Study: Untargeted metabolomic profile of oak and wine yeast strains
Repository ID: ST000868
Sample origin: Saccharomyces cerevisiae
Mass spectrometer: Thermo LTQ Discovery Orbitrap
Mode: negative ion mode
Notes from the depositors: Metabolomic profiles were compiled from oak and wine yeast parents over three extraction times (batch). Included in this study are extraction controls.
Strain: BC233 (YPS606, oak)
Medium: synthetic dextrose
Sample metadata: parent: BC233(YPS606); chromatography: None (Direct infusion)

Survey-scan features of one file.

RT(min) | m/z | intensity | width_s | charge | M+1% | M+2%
0.41 | 326.852 | 1.5e5 | 12 | - | - | -
0.41 | 182.932 | 1.0e5 | 8 | - | - | -
0.41 | 288.875 | 8.7e4 | 17 | - | - | -
0.41 | 278.966 | 4.5e4 | 13 | - | - | -
0.41 | 178.964 | 2.8e4 | 5 | - | - | -
0.42 | 180.953 | 4.7e4 | 20 | - | - | -
0.42 | 166.937 | 4.2e4 | 16 | - | - | -
0.42 | 282.252 | 4.1e4 | 20 | - | - | -
0.42 | 236.918 | 3.7e4 | 9 | - | - | -
0.42 | 318.122 | 3.4e4 | 3 | - | - | -
0.43 | 143.012 | 4.6e4 | 13 | - | - | -
0.43 | 156.991 | 3.6e4 | 5 | - | - | -
0.44 | 680.175 | 3.6e4 | 5 | - | - | -
0.45 | 264.950 | 5.9e4 | 18 | - | - | -
0.47 | 486.015 | 4.4e4 | 5 | - | - | -
0.47 | 338.857 | 3.8e4 | 8 | - | - | -
0.47 | 220.981 | 3.8e4 | 12 | - | - | -
0.48 | 263.028 | 4.7e4 | 21 | - | - | -
0.48 | 157.028 | 3.3e4 | 6 | - | - | -
0.48 | 157.124 | 3.2e4 | 9 | - | - | -
0.49 | 195.721 | 7.0e4 | 7 | - | - | -
0.49 | 332.852 | 6.2e4 | 4 | - | - | -
0.49 | 292.954 | 3.6e4 | 16 | - | - | -
0.49 | 176.984 | 3.1e4 | 4 | - | - | -
0.49 | 196.963 | 3.1e4 | 4 | - | - | -
0.50 | 381.232 | 4.4e4 | 4 | - | - | -
0.50 | 257.052 | 3.1e4 | 10 | - | - | -
0.50 | 269.249 | 2.9e4 | 5 | - | - | -
0.54 | 138.028 | 4.3e4 | 8 | - | - | -
0.54 | 253.217 | 3.5e4 | 3 | - | - | -
0.54 | 317.164 | 2.8e4 | 5 | - | - | -
0.54 | 311.296 | 2.8e4 | 6 | - | - | -
0.55 | 196.850 | 5.9e4 | 15 | - | - | -
0.55 | 699.846 | 3.6e4 | 3 | - | - | -
0.55 | 76.964 | 2.6e4 | 5 | - | - | -
0.56 | 214.940 | 4.0e4 | 8 | - | - | -
0.56 | 782.877 | 3.7e4 | 8 | - | - | -
0.57 | 196.802 | 3.1e4 | 14 | - | - | -
0.58 | 299.202 | 3.4e4 | 5 | - | - | -
0.59 | 176.984 | 3.4e4 | 11 | - | - | -
